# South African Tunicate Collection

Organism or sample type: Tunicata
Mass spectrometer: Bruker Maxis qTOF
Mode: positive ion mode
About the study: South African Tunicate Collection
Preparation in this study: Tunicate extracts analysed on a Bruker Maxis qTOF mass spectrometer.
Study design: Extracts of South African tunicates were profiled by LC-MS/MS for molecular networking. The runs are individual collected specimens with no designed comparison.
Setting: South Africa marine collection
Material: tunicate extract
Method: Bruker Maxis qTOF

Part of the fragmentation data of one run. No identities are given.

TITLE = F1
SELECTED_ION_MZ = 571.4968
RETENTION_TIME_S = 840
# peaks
peak 171.120 0.08
peak 286.247 0.09
peak 329.296 0.08
peak 331.314 0.21
peak 395.338 0.12
peak 399.370 0.10
peak 423.373 0.12
peak 463.414 0.10
peak 489.422 0.10
peak 503.438 0.19
peak 551.533 0.48
peak 552.534 0.24
peak 553.545 0.45
peak 554.558 0.22
peak 568.515 0.10
peak 568.573 0.16
peak 569.541 1.00
peak 571.502 0.76

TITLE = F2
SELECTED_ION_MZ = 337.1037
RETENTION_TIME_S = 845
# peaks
peak 135.029 0.07
peak 153.041 0.08
peak 222.123 0.07
peak 277.204 0.08
peak 310.148 0.07
peak 334.337 0.05
peak 335.172 0.06
peak 337.107 1.00

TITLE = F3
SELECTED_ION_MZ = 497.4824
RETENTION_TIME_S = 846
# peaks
peak 239.121 0.06
peak 272.253 0.07
peak 275.260 0.09
peak 288.252 0.08
peak 290.270 0.04
peak 303.280 0.14
peak 304.279 0.06
peak 315.277 0.07
peak 331.312 0.06
peak 357.323 0.07
peak 399.372 0.05
peak 485.185 0.07
peak 495.235 0.08
peak 495.317 0.09
peak 497.484 1.00

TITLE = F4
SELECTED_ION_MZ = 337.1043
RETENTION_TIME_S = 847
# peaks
peak 224.124 0.05
peak 334.281 0.05
peak 335.165 0.04
peak 335.290 0.06
peak 337.106 1.00

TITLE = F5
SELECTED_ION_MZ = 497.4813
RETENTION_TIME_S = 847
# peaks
peak 107.062 0.10
peak 134.084 0.06
peak 177.133 0.06
peak 226.955 0.07
peak 259.215 0.05
peak 288.259 0.04
peak 303.280 0.07
peak 304.280 0.06
peak 315.281 0.08
peak 357.327 0.04
peak 494.767 0.07
peak 495.239 0.10
peak 497.483 1.00

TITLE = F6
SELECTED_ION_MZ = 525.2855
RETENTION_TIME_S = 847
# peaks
peak 109.903 0.08
peak 174.137 0.07
peak 197.133 0.06
peak 304.291 0.10
peak 357.325 0.05
peak 369.011 0.08
peak 456.863 0.07
peak 522.461 0.13
peak 523.272 0.16
peak 523.497 1.00
peak 525.289 0.94

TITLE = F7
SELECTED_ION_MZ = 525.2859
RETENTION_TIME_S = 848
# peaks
peak 160.122 0.08
peak 306.282 0.06
peak 343.313 0.06
peak 398.360 0.05
peak 509.262 0.06
peak 522.469 0.06
peak 522.768 0.07
peak 523.274 0.19
peak 523.493 0.39
peak 525.285 1.00

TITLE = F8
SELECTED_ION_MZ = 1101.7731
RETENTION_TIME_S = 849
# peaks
peak 259.142 0.06
peak 341.095 0.05
peak 383.133 0.08
peak 405.120 0.08
peak 423.131 0.09
peak 479.177 0.08
peak 556.837 0.05
peak 827.573 0.05
peak 1041.737 0.11
peak 1042.717 0.05
peak 1043.736 0.05
peak 1098.813 0.10
peak 1099.810 0.08
peak 1101.771 1.00

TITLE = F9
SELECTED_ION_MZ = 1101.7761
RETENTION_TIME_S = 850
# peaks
peak 146.985 0.08
peak 226.954 0.13
peak 265.961 0.06
peak 319.133 0.06
peak 359.120 0.06
peak 361.128 0.07
peak 366.917 0.08
peak 383.152 0.06
peak 930.949 0.08
peak 1041.767 0.12
peak 1087.316 0.07
peak 1098.825 0.11
peak 1101.774 1.00
